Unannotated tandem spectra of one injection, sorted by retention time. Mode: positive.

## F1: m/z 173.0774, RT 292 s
"126.9734","12"
"130.0579","10"
"131.9251","21"
"131.9684","14"
"153.9640","15"
"154.9347","9"
"154.9674","11"
"155.1075","15"
"167.9420","11"
"173.0790","100"

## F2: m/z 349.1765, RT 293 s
"128.0638","7"
"137.0502","10"
"163.0158","6"
"163.1514","6"
"308.9023","5"
"311.2572","6"
"328.8483","5"
"329.2943","7"
"333.2327","6"
"349.1755","100"

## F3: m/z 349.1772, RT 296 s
"117.0692","14"
"125.0319","9"
"129.1003","10"
"131.0846","10"
"136.0376","10"
"136.0614","14"
"189.0408","10"
"208.0017","11"
"239.0855","10"
"349.1800","100"

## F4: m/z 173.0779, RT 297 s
"102.9454","9"
"108.9813","7"
"131.9325","7"
"137.9665","10"
"149.9410","10"
"150.0095","11"
"151.9375","15"
"155.1436","8"
"167.9609","8"
"173.0799","100"

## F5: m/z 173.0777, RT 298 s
"109.9694","7"
"117.0697","6"
"149.9402","20"
"154.9634","6"
"157.1077","8"
"163.9761","11"
"173.0781","100"

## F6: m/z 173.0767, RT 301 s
"119.0871","8"
"132.9596","7"
"133.9303","14"
"149.9562","10"
"150.9674","9"
"151.0245","8"
"153.9570","8"
"154.9624","6"
"167.9516","16"
"173.0766","100"

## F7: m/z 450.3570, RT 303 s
"115.0329","9"
"123.1169","9"
"144.1034","10"
"145.1053","12"
"147.1131","10"
"321.8863","12"
"378.9132","11"
"385.1536","13"
"448.2554","12"
"450.3597","100"

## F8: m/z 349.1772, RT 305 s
"125.0320","7"
"136.0647","6"
"170.9689","9"
"209.0771","6"
"254.9324","8"
"309.1881","10"
"320.9160","7"
"347.1605","6"
"347.2604","7"
"349.1750","100"

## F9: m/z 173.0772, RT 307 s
"90.8988","11"
"111.9836","8"
"125.9652","14"
"130.0764","5"
"140.9541","10"
"149.9356","7"
"150.9792","6"
"173.0773","100"

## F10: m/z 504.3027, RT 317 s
"133.0859","11"
"193.0235","9"
"301.1070","10"
"454.3534","10"
"461.2626","10"
"480.8353","17"
"485.3528","17"
"491.5875","13"
"502.3279","10"
"504.3093","100"

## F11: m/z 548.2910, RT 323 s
"120.9690","8"
"176.9953","10"
"461.2654","25"
"487.2805","8"
"529.3858","11"
"534.5023","7"
"536.9937","12"
"546.3505","14"
"546.3996","20"
"548.2983","100"

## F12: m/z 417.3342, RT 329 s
"81.0619","11"
"97.0646","15"
"119.0835","12"
"145.1196","11"
"247.0843","11"
"271.2123","17"
"306.8875","12"
"382.3322","12"
"393.8817","13"
"417.3365","100"

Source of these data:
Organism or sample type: Mus musculus
Acquired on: maXis
Sample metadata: health: autism spectrum disorder model
Dataset: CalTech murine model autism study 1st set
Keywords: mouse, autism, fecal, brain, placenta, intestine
